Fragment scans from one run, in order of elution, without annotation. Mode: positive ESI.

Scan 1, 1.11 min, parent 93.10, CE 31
75.03 1.00
57.16 0.12

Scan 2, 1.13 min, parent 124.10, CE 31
124.08 1.00
107.02 0.05
106.04 0.06
97.11 0.09
96.06 0.03

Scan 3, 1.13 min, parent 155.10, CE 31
138.07 0.98
137.08 1.00
136.21 0.08
109.09 0.29
108.12 0.32
107.10 0.11

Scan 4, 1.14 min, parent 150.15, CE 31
133.05 1.00
104.10 0.30

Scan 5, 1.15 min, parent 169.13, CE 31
169.04 0.03
152.02 0.26
151.10 0.11
142.14 0.04
141.06 1.00
126.10 0.05
124.15 0.05

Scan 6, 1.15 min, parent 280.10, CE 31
262.18 1.00

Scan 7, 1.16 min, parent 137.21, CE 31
137.11 0.33
119.02 1.00
109.10 0.05
108.11 0.06
101.12 0.03
100.13 0.04
95.17 0.06
91.12 0.03
90.15 0.09
81.18 0.09
73.08 0.10
65.09 0.14

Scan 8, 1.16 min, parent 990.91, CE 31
962.47 0.66
915.77 1.00
902.72 0.24
868.00 0.27
866.38 0.28
827.52 0.83
824.48 0.25
822.23 0.35
821.51 0.37
810.45 0.29
802.32 0.17
795.46 0.24
654.29 0.21
650.03 0.20
648.91 0.21
648.23 0.85
522.79 0.21
486.87 0.18

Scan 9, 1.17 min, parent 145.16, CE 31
127.05 0.46
103.11 0.05
86.10 0.06
85.09 1.00

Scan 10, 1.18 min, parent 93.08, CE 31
75.13 1.00
57.12 0.12

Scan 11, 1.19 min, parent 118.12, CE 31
72.10 1.00

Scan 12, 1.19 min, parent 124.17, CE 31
124.04 0.43
107.15 1.00
106.09 0.16
105.00 0.06
97.18 0.11
96.11 0.07
95.08 0.17
82.07 0.04
81.18 0.37
80.34 0.05
79.15 0.08
68.22 0.05
67.19 0.04

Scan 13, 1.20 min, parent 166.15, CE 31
148.92 1.00
147.08 0.03
138.11 0.05
124.11 0.04
123.19 0.05
120.19 0.11

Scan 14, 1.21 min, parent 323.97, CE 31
307.01 1.00

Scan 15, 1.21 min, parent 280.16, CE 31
262.07 1.00
221.21 0.14

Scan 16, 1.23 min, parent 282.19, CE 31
150.11 1.00

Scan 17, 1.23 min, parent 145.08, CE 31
127.06 0.44
103.14 0.04
86.18 0.07
85.13 1.00
84.27 0.03

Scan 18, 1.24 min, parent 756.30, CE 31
738.05 0.24
737.08 0.21
719.00 0.45
697.50 0.38
691.49 0.37
676.26 0.43
674.47 0.72
626.37 0.25
620.38 1.00
610.31 0.37
609.30 0.24
552.24 0.20
551.21 0.17
430.89 0.10
381.25 0.60
359.46 0.64
357.24 0.26
324.90 0.25

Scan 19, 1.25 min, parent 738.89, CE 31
729.65 0.93
728.94 0.47
719.82 0.31
706.15 0.23
702.44 0.30
701.80 0.34
663.90 0.60
656.81 0.39
592.35 0.46
591.40 0.16
576.39 1.00
575.67 0.60
556.07 0.15
530.24 0.28
528.21 0.12
486.99 0.10
301.09 0.15
236.31 0.25

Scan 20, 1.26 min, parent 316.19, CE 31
298.13 0.14
154.06 0.93
137.09 1.00
119.05 0.03

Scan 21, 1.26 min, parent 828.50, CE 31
810.74 0.55
773.67 0.12
772.86 0.07
739.01 0.12
677.27 0.12
664.84 0.13
648.70 0.45
648.03 0.11
623.80 0.05
501.67 0.06
486.71 1.00
421.57 0.13
419.75 0.06
401.97 0.05
341.03 0.14
339.46 0.05
324.90 0.34
290.21 0.06

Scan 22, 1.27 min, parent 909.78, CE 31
896.67 0.44
892.49 0.10
875.97 0.24
854.63 0.23
852.85 0.11
841.26 1.00
832.46 0.24
818.12 0.14
809.53 0.15
758.84 0.39
741.31 0.16
738.21 0.30
730.57 0.25
607.90 0.15
556.81 0.49
536.68 0.23
456.21 0.17
380.83 0.55

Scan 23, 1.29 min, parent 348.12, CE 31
330.07 0.21
268.09 0.04
137.05 0.04
136.07 1.00
119.12 0.06

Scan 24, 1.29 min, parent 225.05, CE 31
208.05 1.00

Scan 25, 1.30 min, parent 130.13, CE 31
84.05 1.00

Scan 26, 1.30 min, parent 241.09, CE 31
241.28 0.05
224.08 0.06
223.08 0.06
213.26 0.05
197.14 0.10
196.14 1.00
168.12 0.03
144.16 0.17
128.14 0.30
98.11 0.04
84.11 0.21

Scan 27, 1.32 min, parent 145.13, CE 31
127.08 0.43
103.24 0.05
86.09 0.06
85.11 1.00

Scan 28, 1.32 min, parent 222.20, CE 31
206.07 0.07
205.11 0.04
181.14 0.14
177.08 0.41
176.07 1.00
125.09 0.11

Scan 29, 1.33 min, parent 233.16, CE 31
216.11 0.90
215.10 0.07
197.10 0.04
187.15 0.04
170.19 0.07
104.07 1.00
86.15 0.10

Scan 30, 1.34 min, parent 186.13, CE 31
170.08 0.04
169.08 1.00
168.09 0.06
140.17 0.23

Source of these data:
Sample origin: Rattus norvegicus
Mass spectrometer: Thermo Q Exactive Orbitrap
This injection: material: brain tissue; method: positive mode, reversed phase C18-PFP; chromatography: Reversed phase; ACE Excel 2 C18-PFP (100 x 2.1mm, 2um)
Project: Cocaine administration and withdrawal
